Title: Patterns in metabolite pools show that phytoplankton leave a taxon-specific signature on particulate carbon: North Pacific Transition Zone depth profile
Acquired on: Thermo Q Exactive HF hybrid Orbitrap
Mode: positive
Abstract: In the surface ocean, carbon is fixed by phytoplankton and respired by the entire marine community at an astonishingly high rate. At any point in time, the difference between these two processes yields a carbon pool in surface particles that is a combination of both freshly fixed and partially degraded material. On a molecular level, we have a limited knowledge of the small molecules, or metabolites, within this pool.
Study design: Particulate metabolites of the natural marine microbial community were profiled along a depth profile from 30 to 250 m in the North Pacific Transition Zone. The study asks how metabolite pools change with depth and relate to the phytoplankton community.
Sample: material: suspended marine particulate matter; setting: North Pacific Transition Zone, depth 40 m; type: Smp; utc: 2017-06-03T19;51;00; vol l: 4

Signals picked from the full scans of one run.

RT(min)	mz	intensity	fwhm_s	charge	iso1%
11.90	189.123	9.9e4	9	-	-
11.90	82.066	6.1e4	13	-	-
11.90	221.113	4.8e4	9	-	-
11.90	68.050	4.6e4	8	-	-
11.90	91.030	4.0e4	25	-	-
11.91	315.158	2.4e5	10	-	-
11.91	69.034	2.0e5	9	-	-
11.91	128.071	1.2e5	12	-	-
11.91	354.051	1.2e5	9	-	-
11.91	244.166	1.2e5	12	-	-
11.91	172.097	4.8e4	13	-	-
11.93	248.095	1.1e5	8	-	-
11.93	130.123	6.4e4	31	-	-
11.94	203.114	6.0e4	9	-	-
11.96	361.183	2.1e5	9	-	-
11.96	329.149	1.3e5	9	-	-
11.96	157.170	6.7e4	32	-	-
11.96	349.995	6.4e4	12	-	-
11.97	292.036	1.9e5	16	-	-
11.97	272.970	9.5e4	40	-	-
11.97	119.058	8.6e4	8	-	-
11.97	214.943	6.3e4	12	-	-
11.97	101.035	4.7e4	8	-	-
11.97	216.940	4.0e4	12	-	-
11.99	166.063	2.5e5	12	-	-
11.99	243.036	2.3e5	8	-	-
11.99	128.954	1.0e5	13	-	-
11.99	294.033	6.8e4	13	-	-
12.00	416.125	8.4e4	13	-	-
12.00	233.124	7.8e4	14	-	-
12.00	137.984	4.9e4	13	-	-
12.02	145.061	2.7e5	17	-	-
12.05	226.050	5.4e4	7	-	-
12.05	242.982	5.2e4	8	-	-
12.05	417.117	4.6e4	11	-	-
12.05	207.973	4.3e4	8	-	-
12.07	361.102	8.9e4	8	-	-
12.08	150.014	3.7e5	8	-	-
12.08	445.165	2.3e5	37	-	-
12.08	178.071	1.1e5	9	-	-
12.08	311.124	7.2e4	11	-	-
12.08	256.085	6.5e4	10	-	-
12.08	271.021	4.8e4	5	-	-
12.10	60.045	1.6e5	12	-	-
12.10	210.097	1.6e5	9	-	-
12.10	261.108	1.4e5	11	-	-
12.11	88.040	2.6e5	9	-	-
12.13	288.084	2.3e5	8	-	-
12.13	310.176	1.4e5	11	-	-
12.13	146.129	8.1e4	66	-	-
12.13	260.055	7.4e4	8	-	-
12.13	359.148	7.3e4	9	-	-
12.13	310.066	5.6e4	9	-	-
12.14	149.023	2.2e5	205	-	-
12.14	586.126	8.6e4	14	-	-
12.14	576.194	6.1e4	31	-	-
12.14	238.135	4.2e4	6	-	-
12.16	120.066	2.7e5	9	-	-
12.16	426.048	7.4e4	10	-	-
12.18	338.182	2.4e5	13	-	-
12.18	365.106	2.3e5	30	-	-
12.18	141.047	2.3e5	12	-	-
12.18	230.045	1.9e5	8	-	-
12.18	352.059	1.4e5	12	-	-
12.18	392.034	1.3e5	15	-	-
12.18	405.200	1.1e5	17	-	-
12.18	431.033	9.2e4	13	-	-
12.18	581.141	8.8e4	9	-	-
12.18	457.244	8.1e4	10	-	-
12.18	187.065	7.4e4	7	-	-
12.18	129.077	6.4e4	37	-	-
12.18	247.153	6.1e4	9	-	-
12.18	700.119	5.9e4	9	-	-
12.18	563.147	5.5e4	8	-	-
12.18	242.079	4.9e4	6	-	-
12.18	190.050	4.7e4	141	-	-
12.18	427.044	4.0e4	14	-	-
12.19	217.068	2.9e5	12	-	-
12.19	136.062	2.3e5	15	-	-
12.19	397.020	1.8e5	12	-	-
12.19	326.020	1.7e5	13	-	-
12.19	105.043	1.5e5	41	-	-
12.19	291.069	1.3e5	24	-	-
12.19	637.136	1.2e5	7	-	-
12.19	236.073	1.2e5	82	-	-
12.19	642.121	1.2e5	10	-	-
12.19	162.076	1.0e5	11	-	-
12.19	247.129	7.6e4	10	-	-
12.19	252.027	5.9e4	11	-	-
12.19	258.095	5.2e4	11	-	-
12.19	144.066	4.8e4	9	-	-
12.19	461.049	4.7e4	8	-	-
12.19	722.101	4.3e4	6	-	-
12.19	458.249	4.2e4	8	-	-
12.21	196.039	1.9e5	13	-	-
12.21	150.076	1.1e5	9	-	-
12.21	237.066	1.1e5	10	-	-
12.21	466.035	5.6e4	11	-	-
12.21	432.029	5.3e4	11	-	-
12.21	77.037	5.0e4	6	-	-
